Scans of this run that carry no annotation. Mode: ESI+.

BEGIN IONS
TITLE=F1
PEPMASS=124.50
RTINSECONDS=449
118.0876 100
58.0666 50
59.0504 33
73.0657 16
65.0392 14
77.0388 14
59.0729 13
70.0654 10
51.0241 9
121.0307 8
END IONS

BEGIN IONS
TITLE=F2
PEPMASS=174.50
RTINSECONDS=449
105.0328 100
77.0386 39
149.0225 36
162.1106 26
135.0447 18
120.0804 16
163.0381 15
59.0485 13
133.0684 11
168.0660 10
END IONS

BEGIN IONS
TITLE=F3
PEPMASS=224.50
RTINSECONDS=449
149.0242 100
205.1612 84
220.1823 44
165.0563 43
85.0277 40
187.1021 38
159.0650 36
203.0513 35
146.0595 34
91.0536 33
END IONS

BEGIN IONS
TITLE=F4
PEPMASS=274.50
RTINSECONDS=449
149.0230 100
130.0500 78
84.0436 22
91.0534 16
265.1184 14
136.0758 11
150.0263 10
147.0767 9
129.0669 8
248.0964 8
END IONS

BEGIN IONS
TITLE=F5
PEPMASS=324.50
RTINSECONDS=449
303.0776 100
322.2133 35
133.0876 29
309.0862 29
305.1557 28
265.1243 24
304.2019 23
89.0608 22
290.1902 20
321.1311 18
END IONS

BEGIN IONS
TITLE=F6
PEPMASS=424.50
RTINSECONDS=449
409.1829 100
410.1885 32
411.1960 27
412.1826 6
86.0611 3
404.1998 2
419.7572 2
END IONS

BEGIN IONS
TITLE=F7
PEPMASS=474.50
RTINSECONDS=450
455.2513 100
456.2547 50
472.2781 48
133.0871 12
457.2565 10
89.0611 9
155.0709 7
261.1364 7
341.0203 7
445.1229 6
END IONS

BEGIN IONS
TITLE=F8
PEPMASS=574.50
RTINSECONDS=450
556.3494 100
561.3085 80
552.3164 73
568.3014 60
572.3480 50
553.3192 50
477.2307 47
569.2868 43
493.2039 43
557.3442 39
END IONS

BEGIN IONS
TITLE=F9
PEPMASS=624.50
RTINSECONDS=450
612.3185 100
610.1885 57
611.1846 45
355.0688 41
613.3235 40
616.3647 36
574.3574 34
612.1811 31
614.3256 31
617.3746 18
END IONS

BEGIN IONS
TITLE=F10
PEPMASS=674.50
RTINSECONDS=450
656.3437 100
654.3375 93
670.3570 80
668.3550 61
652.3666 60
671.3762 57
341.0233 45
653.3807 44
672.3558 43
669.3397 41
END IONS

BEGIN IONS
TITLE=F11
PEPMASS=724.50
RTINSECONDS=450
707.4061 100
708.4172 67
721.3816 64
709.4197 62
705.3963 59
642.3942 47
710.4262 37
685.4453 35
706.4273 30
697.4232 25
END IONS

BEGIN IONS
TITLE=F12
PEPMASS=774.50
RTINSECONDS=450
767.4360 100
765.4078 72
766.4002 37
727.4399 34
768.4247 34
753.4025 27
743.4366 21
750.4350 21
751.4439 16
728.4420 12
END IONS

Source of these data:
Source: Homo sapiens
MS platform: TripleTOF 5600+
Material: serum
Method: SWATH positive mode
Clinical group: NASH without carcinoma
Dataset: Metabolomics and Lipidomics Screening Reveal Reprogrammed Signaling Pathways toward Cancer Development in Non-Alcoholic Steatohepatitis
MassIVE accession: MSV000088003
